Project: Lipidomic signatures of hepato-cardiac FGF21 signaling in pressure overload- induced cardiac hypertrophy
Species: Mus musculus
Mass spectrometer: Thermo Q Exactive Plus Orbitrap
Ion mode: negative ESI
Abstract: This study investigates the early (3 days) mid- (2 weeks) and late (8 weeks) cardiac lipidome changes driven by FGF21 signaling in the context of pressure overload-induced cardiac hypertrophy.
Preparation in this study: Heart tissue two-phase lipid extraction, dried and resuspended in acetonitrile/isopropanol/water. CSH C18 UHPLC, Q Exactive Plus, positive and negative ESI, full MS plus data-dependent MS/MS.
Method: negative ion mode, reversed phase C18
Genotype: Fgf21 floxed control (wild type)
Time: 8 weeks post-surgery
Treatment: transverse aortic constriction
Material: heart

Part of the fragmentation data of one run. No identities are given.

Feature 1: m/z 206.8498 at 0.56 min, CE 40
MZ=79.9559, int=1.4
MZ=92.9943, int=3.9
MZ=116.9945, int=2.8
MZ=118.9912, int=1.8
MZ=121.0155, int=1.0
MZ=136.9846, int=1.5
MZ=138.9998, int=9.3
MZ=145.8866, int=1.0
MZ=147.8923, int=1.6
MZ=148.8990, int=3.7
MZ=162.0552, int=1.4
MZ=162.9818, int=1.3
MZ=164.8946, int=100.0
MZ=166.9921, int=1.9
MZ=179.1856, int=1.3
MZ=179.8815, int=1.5
MZ=183.0319, int=1.4
MZ=186.9989, int=2.4

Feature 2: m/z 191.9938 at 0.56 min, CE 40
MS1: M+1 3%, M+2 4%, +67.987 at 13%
MZ=79.9558, int=17.8
MZ=124.0061, int=100.0
MZ=148.8996, int=1.1

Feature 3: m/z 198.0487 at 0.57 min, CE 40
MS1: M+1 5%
MZ=61.9867, int=1.4
MZ=65.9969, int=1.5
MZ=72.9917, int=1.2
MZ=80.0128, int=1.6
MZ=88.0389, int=100.0
MZ=112.0501, int=2.5
MZ=130.0609, int=15.0
MZ=137.0124, int=1.2
MZ=142.0132, int=1.2
MZ=156.0271, int=1.5
MZ=156.8940, int=6.3
MZ=183.0058, int=8.2

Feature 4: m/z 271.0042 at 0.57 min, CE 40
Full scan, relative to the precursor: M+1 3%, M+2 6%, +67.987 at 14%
MZ=79.9558, int=13.8
MZ=115.0195, int=19.6
MZ=115.9193, int=16.0
MZ=116.9271, int=7.4
MZ=124.0061, int=100.0
MZ=173.0039, int=5.0
MZ=234.8344, int=5.7
MZ=246.2093, int=5.7

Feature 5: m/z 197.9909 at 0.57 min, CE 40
MZ=65.9970, int=2.6
MZ=68.9128, int=1.0
MZ=68.9162, int=3.4
MZ=80.0132, int=1.2
MZ=88.0389, int=100.0
MZ=111.0439, int=1.5
MZ=112.0503, int=2.2
MZ=130.0610, int=13.6
MZ=133.0949, int=1.1
MZ=135.0072, int=1.2
MZ=156.0267, int=1.4
MZ=156.8938, int=4.8
MZ=183.0056, int=8.8
MZ=191.1490, int=1.0
MZ=197.9908, int=6.6

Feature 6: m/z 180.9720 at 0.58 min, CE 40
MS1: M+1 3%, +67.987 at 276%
MZ=68.9941, int=7.5
MZ=69.9429, int=6.2
MZ=69.9463, int=10.2
MZ=79.0174, int=18.2
MZ=92.9923, int=13.3
MZ=94.9921, int=4.5
MZ=107.0125, int=16.2
MZ=109.0282, int=6.2
MZ=112.9842, int=100.0
MZ=120.9754, int=5.2
MZ=125.0231, int=32.1
MZ=135.0077, int=61.2
MZ=136.9824, int=18.5
MZ=147.8916, int=6.3
MZ=153.0180, int=20.6
MZ=163.8868, int=73.8
MZ=164.8950, int=41.3

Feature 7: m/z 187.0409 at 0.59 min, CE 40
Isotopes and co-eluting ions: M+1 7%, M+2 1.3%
MZ=71.0123, int=5.1
MZ=99.9243, int=1.2
MZ=114.0231, int=1.1
MZ=115.0195, int=100.0
MZ=125.0960, int=3.5
MZ=126.9285, int=2.0
MZ=141.8890, int=1.1
MZ=142.8971, int=36.0
MZ=143.8979, int=14.2
MZ=143.9319, int=1.1
MZ=158.8921, int=35.8
MZ=158.9190, int=2.0
MZ=159.8929, int=13.1
MZ=187.0412, int=99.2

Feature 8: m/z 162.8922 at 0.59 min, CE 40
MZ=58.9931, int=3.0
MZ=92.9942, int=1.6
MZ=118.9248, int=0.6
MZ=118.9912, int=0.6
MZ=131.0124, int=1.6
MZ=142.9914, int=0.8
MZ=145.8896, int=5.8
MZ=162.8925, int=100.0

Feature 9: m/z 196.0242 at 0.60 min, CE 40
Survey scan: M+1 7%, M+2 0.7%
MZ=79.0174, int=5.8
MZ=88.0482, int=1.2
MZ=97.0278, int=1.4
MZ=107.0129, int=6.4
MZ=107.0185, int=1.2
MZ=109.0277, int=3.0
MZ=125.0232, int=10.7
MZ=135.0076, int=32.2
MZ=153.0182, int=16.1
MZ=168.0141, int=1.5
MZ=181.0008, int=100.0
MZ=196.0247, int=30.9

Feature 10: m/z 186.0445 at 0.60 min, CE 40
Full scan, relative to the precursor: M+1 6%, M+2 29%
MZ=71.0123, int=5.2
MZ=99.9244, int=15.2
MZ=100.9245, int=14.4
MZ=114.0231, int=99.4
MZ=115.0194, int=13.0
MZ=115.9195, int=10.7
MZ=125.0960, int=3.9
MZ=125.9323, int=2.5
MZ=130.0158, int=2.0
MZ=140.8989, int=4.9
MZ=141.8892, int=2.1
MZ=142.8970, int=64.9
MZ=144.1017, int=4.8
MZ=156.8939, int=3.1
MZ=157.9225, int=2.8
MZ=158.0320, int=1.6
MZ=158.8920, int=68.3
MZ=186.0448, int=100.0

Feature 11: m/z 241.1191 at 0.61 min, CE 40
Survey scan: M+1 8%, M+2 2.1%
MZ=69.9662, int=2.3
MZ=97.9299, int=20.0
MZ=99.9244, int=25.4
MZ=100.9244, int=1.7
MZ=116.9265, int=2.3
MZ=124.0930, int=1.8
MZ=154.9912, int=4.2
MZ=156.8938, int=100.0
MZ=158.8916, int=2.8
MZ=197.8559, int=54.4
MZ=198.0666, int=3.7
MZ=198.1127, int=11.8
MZ=200.8794, int=2.6
MZ=220.9844, int=4.5
MZ=221.0037, int=2.6
MZ=241.1199, int=45.8

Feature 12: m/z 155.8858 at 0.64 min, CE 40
MZ=58.0283, int=1.1
MZ=84.0440, int=2.0
MZ=85.0281, int=1.0
MZ=99.9874, int=1.2
MZ=127.9825, int=1.0
MZ=139.8910, int=8.4
MZ=155.8860, int=100.0

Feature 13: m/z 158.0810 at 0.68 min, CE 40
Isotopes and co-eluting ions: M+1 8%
MZ=58.0283, int=8.7
MZ=86.9923, int=2.2
MZ=98.0595, int=1.8
MZ=99.9242, int=3.5
MZ=100.9323, int=1.8
MZ=102.9873, int=27.0
MZ=113.9247, int=1.3
MZ=114.0911, int=2.9
MZ=115.9194, int=100.0
MZ=116.0703, int=10.7
MZ=116.9272, int=4.2
MZ=125.9321, int=1.3
MZ=126.9285, int=1.5
MZ=130.9824, int=30.7
MZ=140.0703, int=2.6
MZ=141.8893, int=3.7
MZ=142.8894, int=1.6
MZ=158.0813, int=5.1

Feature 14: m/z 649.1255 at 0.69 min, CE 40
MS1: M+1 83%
MZ=55.3178, int=58.7
MZ=70.1176, int=100.0
MZ=91.8024, int=50.9
MZ=134.7458, int=54.0
MZ=220.1375, int=58.7
MZ=269.8092, int=65.8

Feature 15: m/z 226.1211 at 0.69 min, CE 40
MZ=53.9363, int=2.9
MZ=69.0944, int=8.9
MZ=85.0032, int=3.4
MZ=99.9241, int=4.8
MZ=110.0235, int=2.9
MZ=119.1595, int=3.0
MZ=182.1176, int=14.6
MZ=183.1213, int=100.0

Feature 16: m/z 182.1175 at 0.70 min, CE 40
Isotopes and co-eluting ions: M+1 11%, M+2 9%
MZ=61.9868, int=70.8
MZ=69.9768, int=37.0
MZ=69.9803, int=41.5
MZ=97.9297, int=56.2
MZ=99.9244, int=64.8
MZ=134.0054, int=62.0
MZ=135.9172, int=35.9
MZ=150.0008, int=100.0

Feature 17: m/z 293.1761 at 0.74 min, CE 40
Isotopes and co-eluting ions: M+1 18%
MZ=71.0123, int=7.9
MZ=127.0752, int=2.0
MZ=148.0518, int=1.4
MZ=151.0755, int=1.1
MZ=164.0833, int=1.5
MZ=177.0911, int=6.4
MZ=192.1149, int=8.2
MZ=205.1229, int=9.2
MZ=207.1386, int=3.1
MZ=218.0950, int=2.2
MZ=220.1469, int=55.8
MZ=221.1545, int=100.0
MZ=235.1343, int=2.7
MZ=236.1055, int=74.7
MZ=293.1761, int=6.2

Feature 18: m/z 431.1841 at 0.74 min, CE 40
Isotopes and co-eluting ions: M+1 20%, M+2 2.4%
MZ=78.9575, int=31.3
MZ=100.0931, int=7.4
MZ=127.9629, int=7.7
MZ=148.9996, int=27.5
MZ=205.1597, int=33.5
MZ=228.1244, int=8.7
MZ=355.1692, int=100.0
MZ=375.3162, int=11.1
MZ=376.1598, int=9.6
MZ=385.1809, int=55.6
MZ=395.2076, int=8.0
MZ=431.1837, int=72.5

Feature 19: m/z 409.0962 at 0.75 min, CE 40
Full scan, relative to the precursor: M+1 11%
MZ=99.9243, int=79.2
MZ=115.9194, int=100.0
MZ=116.9272, int=30.2
MZ=156.9587, int=6.3
MZ=170.9388, int=2.6
MZ=188.9488, int=6.4
MZ=229.1600, int=9.8
MZ=231.1754, int=92.9
MZ=257.1550, int=18.1
MZ=306.0787, int=2.6
MZ=315.1055, int=9.6
MZ=347.0968, int=5.6
MZ=352.0759, int=3.5
MZ=359.0964, int=40.0
MZ=374.0830, int=5.6
MZ=377.1072, int=46.9
MZ=391.0865, int=3.6
MZ=409.0977, int=38.2

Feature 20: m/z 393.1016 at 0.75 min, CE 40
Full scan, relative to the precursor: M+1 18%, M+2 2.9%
MZ=99.9243, int=100.0
MZ=115.9194, int=14.4
MZ=116.9273, int=25.4
MZ=142.9427, int=2.5
MZ=171.9459, int=21.8
MZ=172.9531, int=1.1
MZ=221.1548, int=1.1
MZ=320.0721, int=3.7
MZ=336.0304, int=1.4
MZ=375.0915, int=1.9
MZ=393.1026, int=45.5

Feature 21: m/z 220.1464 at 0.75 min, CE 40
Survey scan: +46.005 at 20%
MZ=61.9867, int=0.9
MZ=99.9242, int=1.0
MZ=127.8878, int=1.6
MZ=143.8978, int=9.2
MZ=144.8966, int=3.6
MZ=148.0519, int=13.1
MZ=158.8848, int=5.5
MZ=159.8934, int=12.9
MZ=160.8917, int=5.7
MZ=173.8809, int=2.9
MZ=177.1273, int=1.2
MZ=187.8879, int=3.4
MZ=188.8868, int=0.8
MZ=204.1163, int=0.7
MZ=205.1228, int=34.4
MZ=215.8454, int=1.4
MZ=220.1466, int=100.0

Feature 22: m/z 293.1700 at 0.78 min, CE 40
MZ=71.0124, int=6.1
MZ=127.0755, int=1.0
MZ=148.0520, int=1.6
MZ=177.0910, int=6.4
MZ=192.1149, int=7.2
MZ=205.1227, int=7.5
MZ=207.1384, int=1.7
MZ=218.0949, int=2.5
MZ=220.1467, int=53.1
MZ=221.1545, int=100.0
MZ=235.1339, int=1.3
MZ=236.1056, int=70.1

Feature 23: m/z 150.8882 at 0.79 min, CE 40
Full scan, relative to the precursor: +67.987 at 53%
MZ=115.9194, int=3.9
MZ=118.8984, int=100.0
MZ=150.8884, int=15.2

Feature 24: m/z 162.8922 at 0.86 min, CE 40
MZ=68.9942, int=0.7
MZ=92.9941, int=4.2
MZ=116.9193, int=2.8
MZ=116.9268, int=0.8
MZ=118.9228, int=2.0
MZ=118.9911, int=0.8
MZ=142.9238, int=1.0
MZ=142.9914, int=2.1
MZ=145.8895, int=5.6
MZ=162.8925, int=100.0

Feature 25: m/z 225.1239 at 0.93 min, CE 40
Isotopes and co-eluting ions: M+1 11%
MZ=61.9867, int=3.4
MZ=68.9940, int=3.2
MZ=92.9944, int=4.5
MZ=99.9242, int=3.7
MZ=111.0054, int=2.9
MZ=120.9890, int=2.5
MZ=128.9942, int=2.9
MZ=130.9911, int=2.8
MZ=148.8996, int=46.8
MZ=163.8867, int=24.0
MZ=164.8946, int=48.6
MZ=164.9964, int=2.4
MZ=176.9956, int=2.4
MZ=182.1178, int=37.6
MZ=192.8900, int=12.0
MZ=204.9895, int=12.1
MZ=205.0075, int=2.6
MZ=225.1245, int=100.0

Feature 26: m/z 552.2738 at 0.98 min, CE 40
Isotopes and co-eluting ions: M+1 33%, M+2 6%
MZ=57.0224, int=3.2
MZ=59.0122, int=7.9
MZ=77.9757, int=3.2
MZ=78.9575, int=51.4
MZ=140.0106, int=14.4
MZ=196.0370, int=8.3
MZ=224.0687, int=3.8
MZ=229.1959, int=6.1
MZ=242.0442, int=12.4
MZ=242.0805, int=4.1
MZ=283.2428, int=50.1
MZ=302.2097, int=3.4
MZ=327.2333, int=100.0
MZ=334.7460, int=3.5

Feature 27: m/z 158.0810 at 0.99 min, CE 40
MZ=58.0283, int=17.6
MZ=98.0598, int=2.3
MZ=99.9244, int=3.3
MZ=100.9322, int=1.5
MZ=102.9872, int=6.8
MZ=114.0911, int=4.5
MZ=115.9194, int=100.0
MZ=116.0703, int=21.0
MZ=116.9271, int=3.4
MZ=130.9824, int=7.1
MZ=140.0705, int=5.2
MZ=141.8891, int=3.6
MZ=142.8901, int=1.5
MZ=158.0813, int=8.9

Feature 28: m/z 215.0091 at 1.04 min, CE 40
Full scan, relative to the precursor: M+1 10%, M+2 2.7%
MZ=114.9325, int=0.8
MZ=116.9274, int=1.0
MZ=116.9943, int=1.5
MZ=128.9945, int=1.0
MZ=144.0080, int=13.3
MZ=147.8914, int=0.7
MZ=156.9686, int=0.5
MZ=166.9915, int=1.9
MZ=171.0190, int=1.8
MZ=172.0031, int=1.3
MZ=173.0715, int=0.6
MZ=179.8813, int=0.7
MZ=182.8592, int=13.5
MZ=194.9869, int=2.3
MZ=195.0044, int=0.7
MZ=197.8557, int=2.3
MZ=215.0096, int=100.0

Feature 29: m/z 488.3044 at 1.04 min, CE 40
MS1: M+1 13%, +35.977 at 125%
MZ=78.9576, int=15.6
MZ=152.9946, int=17.8
MZ=158.0267, int=10.4
MZ=161.8200, int=3.1
MZ=255.2336, int=100.0
MZ=335.9138, int=3.7
MZ=423.1974, int=3.3
MZ=430.4394, int=3.7
MZ=488.3047, int=39.4

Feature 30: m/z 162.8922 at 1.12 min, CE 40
MZ=55.0158, int=0.5
MZ=91.0174, int=0.9
MZ=92.9943, int=4.8
MZ=116.9196, int=3.7
MZ=116.9271, int=0.7
MZ=118.9228, int=2.3
MZ=118.9913, int=1.5
MZ=119.0492, int=1.1
MZ=135.0431, int=0.6
MZ=142.9236, int=1.0
MZ=142.9919, int=2.2
MZ=145.8895, int=6.3
MZ=162.8925, int=100.0
